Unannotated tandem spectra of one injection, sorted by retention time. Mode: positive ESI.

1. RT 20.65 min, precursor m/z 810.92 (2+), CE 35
666.07 ... 26
680.12 ... 100
681.10 ... 20
722.70 ... 21
723.53 ... 5
727.70 ... 10
728.33 ... 7
736.42 ... 100
737.12 ... 90
738.13 ... 10
788.12 ... 24
789.00 ... 7
792.90 ... 6
793.73 ... 9
994.54 ... 9
1065.51 ... 14
1066.68 ... 9
1164.54 ... 27
1165.64 ... 17
1166.79 ... 7
1221.67 ... 17
1222.68 ... 5

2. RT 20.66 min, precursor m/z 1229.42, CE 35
697.17 ... 2
1151.27 ... 100
1152.28 ... 46
1153.29 ... 19
1154.36 ... 4
1183.19 ... 50
1184.25 ... 21
1185.21 ... 9
1195.13 ... 8
1196.28 ... 5

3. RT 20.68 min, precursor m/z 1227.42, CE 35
697.20 ... 4
989.18 ... 3
1151.20 ... 100
1152.22 ... 50
1183.18 ... 42
1184.22 ... 19
1195.19 ... 5

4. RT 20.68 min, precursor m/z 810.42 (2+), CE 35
308.31 ... 7
666.12 ... 29
667.24 ... 7
679.80 ... 59
680.47 ... 57
681.43 ... 8
722.52 ... 14
723.26 ... 12
727.54 ... 14
736.44 ... 100
737.09 ... 82
738.06 ... 11
787.92 ... 21
788.66 ... 25
793.22 ... 11
994.60 ... 10
1065.53 ... 17
1066.52 ... 14
1164.60 ... 34
1165.61 ... 20
1221.79 ... 15
1222.78 ... 11

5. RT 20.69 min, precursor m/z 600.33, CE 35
503.32 ... 100
504.31 ... 23

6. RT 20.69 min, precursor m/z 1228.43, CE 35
697.31 ... 2
989.34 ... 2
1151.24 ... 100
1152.22 ... 47
1153.31 ... 13
1183.16 ... 37
1184.19 ... 25
1185.11 ... 7
1195.28 ... 6
1196.15 ... 2

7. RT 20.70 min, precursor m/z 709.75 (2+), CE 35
293.10 ... 4
379.71 ... 3
386.69 ... 7
387.93 ... 15
401.30 ... 3
456.89 ... 3
468.63 ... 9
605.93 ... 5
607.29 ... 6
613.61 ... 30
614.55 ... 75
615.34 ... 33
628.07 ... 19
628.77 ... 19
629.49 ... 10
686.90 ... 11
687.70 ... 9
692.55 ... 6
694.61 ... 59
695.44 ... 100
696.24 ... 22
802.15 ... 6

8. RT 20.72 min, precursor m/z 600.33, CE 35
503.34 ... 100
504.28 ... 24

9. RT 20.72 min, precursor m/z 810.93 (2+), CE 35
308.34 ... 5
456.28 ... 5
666.11 ... 23
680.09 ... 100
681.21 ... 18
722.60 ... 21
727.88 ... 12
736.38 ... 82
737.11 ... 86
738.00 ... 8
788.14 ... 27
789.14 ... 7
792.90 ... 8
793.66 ... 10
994.58 ... 5
1065.52 ... 13
1066.58 ... 5
1164.58 ... 24
1165.57 ... 21
1166.64 ... 5
1221.63 ... 15
1222.61 ... 10

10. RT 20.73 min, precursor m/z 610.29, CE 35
195.13 ... 18
224.10 ... 3
236.31 ... 8
348.27 ... 2
365.21 ... 12
366.27 ... 5
368.33 ... 12
369.37 ... 3
395.34 ... 3
397.22 ... 98
398.32 ... 26
399.44 ... 3
434.32 ... 3
436.20 ... 15
437.23 ... 2
448.31 ... 100
449.29 ... 23
450.32 ... 3
577.35 ... 22
578.39 ... 8
591.42 ... 2
592.31 ... 3

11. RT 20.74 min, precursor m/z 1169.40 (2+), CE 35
837.19 ... 9
844.07 ... 8
844.85 ... 15
925.84 ... 27
926.86 ... 13
990.81 ... 9
1006.59 ... 14
1065.73 ... 6
1070.87 ... 19
1071.92 ... 88
1072.87 ... 100
1073.84 ... 6
1123.86 ... 8
1129.81 ... 17
1131.00 ... 91
1131.99 ... 11
1137.45 ... 35
1138.32 ... 10
1139.07 ... 30
1139.68 ... 7
1142.55 ... 7
1146.02 ... 14

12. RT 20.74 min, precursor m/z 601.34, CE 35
503.36 ... 100
504.33 ... 32
505.43 ... 4

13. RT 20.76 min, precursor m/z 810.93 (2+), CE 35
666.06 ... 30
679.82 ... 49
680.54 ... 64
681.50 ... 7
722.43 ... 19
723.12 ... 14
727.65 ... 8
736.37 ... 92
737.10 ... 100
738.00 ... 9
788.06 ... 37
788.92 ... 5
793.32 ... 12
794.34 ... 7
994.46 ... 7
1065.55 ... 14
1066.48 ... 8
1164.61 ... 36
1165.61 ... 17
1166.69 ... 5
1221.61 ... 13
1222.64 ... 10

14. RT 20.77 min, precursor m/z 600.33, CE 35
503.35 ... 100
504.38 ... 23

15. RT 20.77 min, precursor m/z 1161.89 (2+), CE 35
698.38 ... 2
904.04 ... 13
905.02 ... 2
918.00 ... 3
969.30 ... 3
991.19 ... 2
1050.05 ... 45
1050.85 ... 8
1057.72 ... 6
1058.42 ... 6
1064.37 ... 2
1071.95 ... 9
1072.89 ... 6
1130.16 ... 10
1130.82 ... 80
1131.48 ... 100
1132.44 ... 3
1135.46 ... 3
1138.59 ... 17
1139.30 ... 24
1140.29 ... 6

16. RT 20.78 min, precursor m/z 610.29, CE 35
195.19 ... 14
236.21 ... 7
348.32 ... 3
365.22 ... 14
366.30 ... 5
368.26 ... 8
395.39 ... 4
396.56 ... 8
397.32 ... 100
398.30 ... 24
399.32 ... 4
413.42 ... 3
434.44 ... 3
436.25 ... 12
437.34 ... 3
448.29 ... 99
449.28 ... 25
450.37 ... 4
577.36 ... 26
578.40 ... 9
591.35 ... 3
592.35 ... 4

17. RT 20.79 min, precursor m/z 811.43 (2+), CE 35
308.32 ... 4
665.83 ... 12
666.64 ... 10
680.12 ... 54
680.95 ... 11
681.57 ... 3
722.67 ... 14
723.55 ... 3
727.71 ... 7
736.65 ... 100
737.61 ... 22
787.94 ... 11
788.57 ... 10
792.80 ... 4
793.55 ... 7
994.58 ... 5
1065.53 ... 6
1066.61 ... 4
1164.57 ... 18
1165.63 ... 9
1221.67 ... 7
1222.68 ... 6

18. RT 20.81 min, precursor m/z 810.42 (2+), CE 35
666.19 ... 27
667.14 ... 5
679.86 ... 54
680.59 ... 52
722.76 ... 23
723.61 ... 5
727.71 ... 7
736.42 ... 100
737.12 ... 70
738.14 ... 9
788.22 ... 25
789.14 ... 7
793.16 ... 12
794.17 ... 6
994.51 ... 7
1065.66 ... 18
1066.60 ... 7
1164.59 ... 25
1165.59 ... 17
1166.69 ... 6
1221.70 ... 14
1222.66 ... 9

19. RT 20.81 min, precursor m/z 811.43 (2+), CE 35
308.31 ... 4
666.09 ... 13
666.96 ... 3
679.84 ... 33
680.56 ... 32
722.68 ... 13
723.50 ... 5
727.76 ... 5
736.68 ... 100
737.61 ... 21
788.08 ... 17
792.90 ... 3
793.95 ... 9
994.58 ... 4
995.58 ... 4
1065.48 ... 7
1066.45 ... 5
1164.64 ... 22
1165.59 ... 9
1166.57 ... 4
1221.50 ... 9
1222.55 ... 7

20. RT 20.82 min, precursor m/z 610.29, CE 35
174.19 ... 3
192.18 ... 3
195.22 ... 16
236.22 ... 10
336.21 ... 3
365.25 ... 14
366.38 ... 5
368.44 ... 11
369.31 ... 3
395.28 ... 3
397.23 ... 100
398.35 ... 24
399.37 ... 4
436.26 ... 8
437.24 ... 3
448.30 ... 97
449.29 ... 25
450.28 ... 3
577.32 ... 23
578.43 ... 7
591.46 ... 4
592.34 ... 3

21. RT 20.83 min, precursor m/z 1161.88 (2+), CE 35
845.10 ... 3
903.91 ... 11
904.79 ... 2
926.01 ... 2
969.36 ... 2
970.08 ... 2
990.98 ... 4
1049.69 ... 11
1050.37 ... 9
1057.18 ... 3
1058.20 ... 4
1065.45 ... 2
1071.52 ... 5
1072.37 ... 3
1129.85 ... 4
1131.01 ... 100
1131.95 ... 20
1137.17 ... 3
1138.01 ... 6
1139.01 ... 30
1139.87 ... 10
1373.82 ... 2

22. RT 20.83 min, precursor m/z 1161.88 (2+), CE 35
763.89 ... 3
770.84 ... 3
845.11 ... 6
853.91 ... 2
903.63 ... 10
910.46 ... 2
962.11 ... 3
998.33 ... 2
1037.43 ... 3
1049.75 ... 15
1050.91 ... 2
1067.25 ... 4
1070.85 ... 3
1071.57 ... 3
1072.17 ... 6
1124.43 ... 3
1130.93 ... 100
1131.73 ... 14
1137.60 ... 4
1138.56 ... 11
1139.24 ... 7
1140.49 ... 4

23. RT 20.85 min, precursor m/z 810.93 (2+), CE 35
308.37 ... 3
665.84 ... 9
666.65 ... 11
680.07 ... 56
681.06 ... 12
722.75 ... 15
723.72 ... 3
727.80 ... 5
736.65 ... 100
737.61 ... 19
788.10 ... 17
789.06 ... 5
792.95 ... 4
793.77 ... 8
994.53 ... 4
1065.60 ... 8
1066.60 ... 5
1164.62 ... 16
1165.65 ... 13
1166.68 ... 3
1221.67 ... 10
1222.69 ... 4

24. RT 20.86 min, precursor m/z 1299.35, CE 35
387.18 ... 3
431.29 ... 6
463.14 ... 3
609.29 ... 2
623.18 ... 2
655.17 ... 15
656.39 ... 3
665.21 ... 2
683.21 ... 100
684.29 ... 16
817.12 ... 3
845.04 ... 17
846.04 ... 5
1109.05 ... 3
1136.99 ... 32
1138.11 ... 11
1254.98 ... 2
1271.19 ... 5
1272.05 ... 2

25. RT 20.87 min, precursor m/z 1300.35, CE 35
387.03 ... 3
431.14 ... 6
463.26 ... 2
637.14 ... 4
655.17 ... 13
656.28 ... 4
683.12 ... 100
684.13 ... 25
685.21 ... 4
845.09 ... 18
846.15 ... 4
974.93 ... 2
1109.29 ... 2
1137.02 ... 33
1138.12 ... 12
1139.17 ... 4
1271.23 ... 6
1272.15 ... 3
1273.41 ... 2

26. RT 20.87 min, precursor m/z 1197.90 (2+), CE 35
851.78 ... 10
873.68 ... 7
933.03 ... 12
941.54 ... 8
954.80 ... 18
955.61 ... 8
997.74 ... 6
1021.73 ... 8
1079.07 ... 29
1086.82 ... 24
1087.67 ... 11
1100.15 ... 7
1101.14 ... 48
1102.43 ... 9
1103.31 ... 11
1138.15 ... 5
1159.90 ... 100
1160.84 ... 16
1165.17 ... 14
1167.71 ... 87
1168.39 ... 78
1169.23 ... 6

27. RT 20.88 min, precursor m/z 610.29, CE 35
174.14 ... 3
195.15 ... 16
236.23 ... 7
365.23 ... 11
366.28 ... 5
368.26 ... 9
369.26 ... 4
396.43 ... 6
397.33 ... 96
398.30 ... 24
399.32 ... 3
434.29 ... 4
436.13 ... 11
437.35 ... 3
448.23 ... 100
449.26 ... 22
450.31 ... 3
577.39 ... 27
578.32 ... 8
591.18 ... 3
592.29 ... 5
593.42 ... 3

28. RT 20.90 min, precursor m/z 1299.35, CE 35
387.29 ... 2
403.16 ... 2
431.12 ... 6
463.33 ... 2
605.22 ... 2
609.20 ... 2
637.19 ... 4
655.16 ... 18
665.18 ... 2
683.17 ... 100
684.30 ... 13
817.22 ... 6
844.96 ... 16
846.03 ... 5
1108.98 ... 2
1137.07 ... 37
1138.17 ... 9
1255.10 ... 3
1271.14 ... 13
1272.18 ... 5

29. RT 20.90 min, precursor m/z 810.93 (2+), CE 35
308.26 ... 6
665.82 ... 18
666.59 ... 17
679.86 ... 50
680.58 ... 52
681.59 ... 9
722.68 ... 29
727.76 ... 8
736.47 ... 100
737.13 ... 81
738.13 ... 7
787.95 ... 14
788.60 ... 14
793.12 ... 12
794.15 ... 8
994.47 ... 7
1065.51 ... 13
1066.53 ... 7
1164.57 ... 29
1165.59 ... 17
1221.59 ... 13
1222.70 ... 8

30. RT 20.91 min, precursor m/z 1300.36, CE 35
431.14 ... 6
463.22 ... 2
623.17 ... 3
637.23 ... 5
655.19 ... 17
656.39 ... 4
665.31 ... 2
683.18 ... 100
684.16 ... 25
685.20 ... 3
817.15 ... 4
845.03 ... 17
846.11 ... 5
1109.18 ... 2
1137.03 ... 31
1138.08 ... 15
1271.17 ... 13
1272.12 ... 6

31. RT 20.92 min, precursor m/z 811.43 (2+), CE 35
666.03 ... 14
666.92 ... 7
680.10 ... 55
681.15 ... 8
722.58 ... 11
723.52 ... 4
727.64 ... 7
728.71 ... 6
736.61 ... 100
737.61 ... 22
788.18 ... 20
789.09 ... 6
793.21 ... 10
794.20 ... 4
994.55 ... 5
1065.56 ... 9
1066.59 ... 4
1164.57 ... 21
1165.62 ... 13
1166.69 ... 4
1221.63 ... 7
1222.66 ... 5

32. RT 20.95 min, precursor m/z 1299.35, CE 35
403.12 ... 2
431.21 ... 8
623.05 ... 2
637.20 ... 3
655.20 ... 17
656.16 ... 3
683.15 ... 100
684.21 ... 15
817.23 ... 5
844.48 ... 3
845.11 ... 18
846.11 ... 2
975.16 ... 2
1109.15 ... 5
1137.02 ... 34
1138.10 ... 9
1255.16 ... 3
1271.16 ... 18
1272.19 ... 5

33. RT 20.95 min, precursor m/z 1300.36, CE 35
403.18 ... 3
431.28 ... 3
463.26 ... 2
623.25 ... 3
637.27 ... 4
655.18 ... 17
656.23 ... 6
683.18 ... 100
684.23 ... 24
685.25 ... 3
817.21 ... 7
818.16 ... 2
844.98 ... 21
846.00 ... 8
1109.09 ... 4
1110.16 ... 3
1137.04 ... 32
1138.11 ... 15
1139.05 ... 2
1255.15 ... 4
1271.14 ... 17
1272.14 ... 8

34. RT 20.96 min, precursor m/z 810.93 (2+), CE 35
666.06 ... 18
667.07 ... 3
679.89 ... 39
680.59 ... 35
722.73 ... 13
727.68 ... 5
728.47 ... 4
736.65 ... 100
737.52 ... 19
788.17 ... 19
789.07 ... 4
793.32 ... 6
794.13 ... 4
994.49 ... 5
995.59 ... 4
1065.57 ... 9
1066.60 ... 6
1164.61 ... 22
1165.58 ... 14
1166.69 ... 4
1221.66 ... 9
1222.65 ... 5

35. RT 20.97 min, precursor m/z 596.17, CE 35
287.15 ... 100
288.25 ... 13
448.98 ... 22
449.99 ... 4

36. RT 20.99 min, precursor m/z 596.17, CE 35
287.12 ... 100
288.15 ... 13
449.01 ... 22
450.03 ... 4

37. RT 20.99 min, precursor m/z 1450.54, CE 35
920.33 ... 3
1374.37 ... 100
1375.39 ... 44
1406.34 ... 48
1407.43 ... 35

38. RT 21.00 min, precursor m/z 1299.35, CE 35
431.13 ... 7
609.17 ... 5
637.27 ... 4
655.20 ... 19
656.32 ... 4
665.21 ... 3
683.14 ... 100
684.30 ... 22
817.21 ... 13
843.50 ... 11
844.98 ... 21
845.99 ... 4
975.27 ... 3
1005.39 ... 7
1109.13 ... 3
1110.12 ... 3
1136.58 ... 5
1137.19 ... 34
1138.18 ... 12
1255.22 ... 5
1271.16 ... 26
1272.09 ... 12

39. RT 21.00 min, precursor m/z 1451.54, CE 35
920.19 ... 2
1212.17 ... 2
1374.39 ... 100
1375.39 ... 65
1376.42 ... 16
1406.29 ... 49
1407.37 ... 32
1408.44 ... 12

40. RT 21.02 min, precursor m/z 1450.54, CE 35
920.27 ... 2
1374.38 ... 100
1375.46 ... 43
1406.38 ... 49
1407.44 ... 30

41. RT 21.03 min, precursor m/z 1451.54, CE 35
1374.35 ... 100
1375.40 ... 62
1376.50 ... 11
1406.30 ... 45
1407.32 ... 30
1408.51 ... 8

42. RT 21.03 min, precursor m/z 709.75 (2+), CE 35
371.65 ... 2
379.92 ... 4
387.86 ... 20
388.81 ... 2
468.79 ... 13
606.93 ... 11
614.65 ... 59
615.31 ... 62
628.50 ... 11
629.19 ... 10
687.93 ... 16
695.26 ... 9
695.94 ... 100

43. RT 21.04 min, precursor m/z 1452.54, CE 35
1374.36 ... 100
1375.36 ... 73
1376.38 ... 23
1377.47 ... 4
1406.30 ... 54
1407.34 ... 31
1408.40 ... 14
1409.51 ... 2

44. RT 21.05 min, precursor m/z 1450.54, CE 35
1212.38 ... 2
1372.38 ... 2
1374.38 ... 100
1375.44 ... 46
1406.30 ... 51
1407.33 ... 30
1418.35 ... 3

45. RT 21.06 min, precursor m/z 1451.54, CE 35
1212.22 ... 2
1373.68 ... 9
1374.39 ... 100
1375.37 ... 61
1376.42 ... 17
1405.73 ... 5
1406.36 ... 47
1407.33 ... 34
1408.39 ... 9

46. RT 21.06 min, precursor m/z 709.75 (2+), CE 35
379.78 ... 4
387.67 ... 12
388.30 ... 9
460.80 ... 3
468.78 ... 14
469.75 ... 2
606.66 ... 4
607.37 ... 2
613.68 ... 4
614.96 ... 100
615.85 ... 10
628.83 ... 24
687.93 ... 10
688.69 ... 2
695.12 ... 19
695.91 ... 98
696.85 ... 4

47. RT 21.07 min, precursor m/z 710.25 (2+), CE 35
379.73 ... 3
387.89 ... 21
401.73 ... 2
468.96 ... 14
607.03 ... 9
614.65 ... 66
615.44 ... 57
616.41 ... 2
627.62 ... 4
628.56 ... 9
629.21 ... 12
686.93 ... 3
687.93 ... 20
688.93 ... 3
695.57 ... 100
696.30 ... 39

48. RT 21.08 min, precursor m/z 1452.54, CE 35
920.40 ... 2
1374.37 ... 100
1375.39 ... 61
1376.39 ... 23
1377.49 ... 3
1406.30 ... 49
1407.35 ... 32
1408.33 ... 11
1409.36 ... 3

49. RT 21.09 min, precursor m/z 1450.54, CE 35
1141.44 ... 2
1212.32 ... 3
1371.78 ... 2
1372.42 ... 30
1373.75 ... 38
1374.43 ... 100
1375.38 ... 55
1404.39 ... 11
1405.61 ... 14
1406.41 ... 50
1407.43 ... 41
1418.16 ... 4

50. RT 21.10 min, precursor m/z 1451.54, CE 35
1373.34 ... 19
1374.37 ... 100
1375.38 ... 59
1376.41 ... 13
1405.25 ... 7
1406.37 ... 54
1407.43 ... 25
1408.47 ... 8

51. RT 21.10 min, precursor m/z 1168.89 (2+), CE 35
903.78 ... 5
904.47 ... 2
969.08 ... 2
1049.98 ... 12
1071.93 ... 5
1072.83 ... 2
1131.10 ... 100
1131.88 ... 14
1139.01 ... 19
1139.80 ... 3

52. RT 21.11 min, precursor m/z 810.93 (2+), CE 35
665.82 ... 15
666.56 ... 7
679.85 ... 43
680.61 ... 36
722.38 ... 10
723.07 ... 8
723.67 ... 3
727.53 ... 3
728.24 ... 6
736.65 ... 100
737.58 ... 23
788.25 ... 15
789.00 ... 6
793.30 ... 9
794.26 ... 5
994.44 ... 3
1065.55 ... 9
1164.59 ... 19
1165.63 ... 11
1166.72 ... 4
1221.61 ... 8
1222.57 ... 5

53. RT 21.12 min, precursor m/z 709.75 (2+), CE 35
379.89 ... 3
386.95 ... 10
387.73 ... 9
467.93 ... 6
468.66 ... 6
469.27 ... 2
605.87 ... 7
606.74 ... 3
613.65 ... 29
614.58 ... 62
615.43 ... 29
627.15 ... 3
627.92 ... 8
628.98 ... 13
686.86 ... 14
687.76 ... 9
694.92 ... 100
695.85 ... 50
696.80 ... 3

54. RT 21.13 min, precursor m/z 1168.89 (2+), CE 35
822.91 ... 3
903.79 ... 7
1050.00 ... 16
1050.92 ... 4
1057.90 ... 4
1072.04 ... 7
1130.65 ... 65
1131.38 ... 100
1138.68 ... 12
1139.40 ... 18

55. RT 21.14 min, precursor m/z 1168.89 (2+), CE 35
823.07 ... 3
904.00 ... 8
968.66 ... 3
1049.69 ... 5
1050.35 ... 9
1057.79 ... 2
1130.98 ... 100
1131.85 ... 5
1138.95 ... 15

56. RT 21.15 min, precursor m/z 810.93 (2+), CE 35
308.28 ... 5
665.91 ... 19
666.64 ... 18
680.13 ... 100
681.10 ... 18
722.72 ... 24
723.54 ... 5
727.52 ... 6
736.39 ... 100
736.99 ... 78
737.61 ... 21
788.26 ... 27
792.81 ... 6
793.69 ... 9
994.58 ... 7
1065.65 ... 13
1066.63 ... 9
1164.65 ... 32
1165.61 ... 18
1166.66 ... 8
1221.67 ... 15
1222.64 ... 11

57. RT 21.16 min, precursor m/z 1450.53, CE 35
920.33 ... 2
1141.36 ... 2
1372.37 ... 100
1373.37 ... 60
1374.35 ... 85
1375.46 ... 38
1404.27 ... 46
1405.30 ... 21
1406.32 ... 33
1407.34 ... 25
1416.35 ... 2

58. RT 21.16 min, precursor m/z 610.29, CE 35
195.09 ... 15
224.15 ... 4
236.26 ... 9
365.30 ... 13
366.25 ... 3
368.23 ... 10
395.42 ... 3
396.35 ... 5
397.32 ... 94
398.24 ... 21
399.36 ... 4
413.35 ... 3
434.37 ... 3
436.28 ... 12
437.23 ... 3
448.28 ... 100
449.27 ... 23
450.36 ... 3
577.35 ... 22
578.32 ... 7
591.40 ... 3
593.39 ... 3

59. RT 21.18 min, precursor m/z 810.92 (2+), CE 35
666.14 ... 16
667.05 ... 4
680.13 ... 52
681.02 ... 9
681.80 ... 3
722.68 ... 15
723.65 ... 3
727.65 ... 6
736.62 ... 100
737.59 ... 19
788.12 ... 15
789.11 ... 4
792.95 ... 3
793.65 ... 6
994.51 ... 4
1065.54 ... 9
1066.55 ... 6
1164.64 ... 18
1165.60 ... 12
1166.57 ... 5
1221.58 ... 6
1222.74 ... 5

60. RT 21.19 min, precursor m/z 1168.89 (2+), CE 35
823.10 ... 3
903.81 ... 3
1049.95 ... 12
1071.61 ... 4
1072.48 ... 4
1130.11 ... 3
1131.02 ... 100
1131.86 ... 19
1138.22 ... 3
1139.00 ... 14
1139.85 ... 4

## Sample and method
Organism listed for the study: Solanum melongena
Acquired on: LTQ-FT (Thermo Fisher Scientific)
This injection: tissue: peel of fruit; organism: Solanum melongena; cultivar: Senryounigou
Title: Comparison of metabolites among eggplant fruit tissues
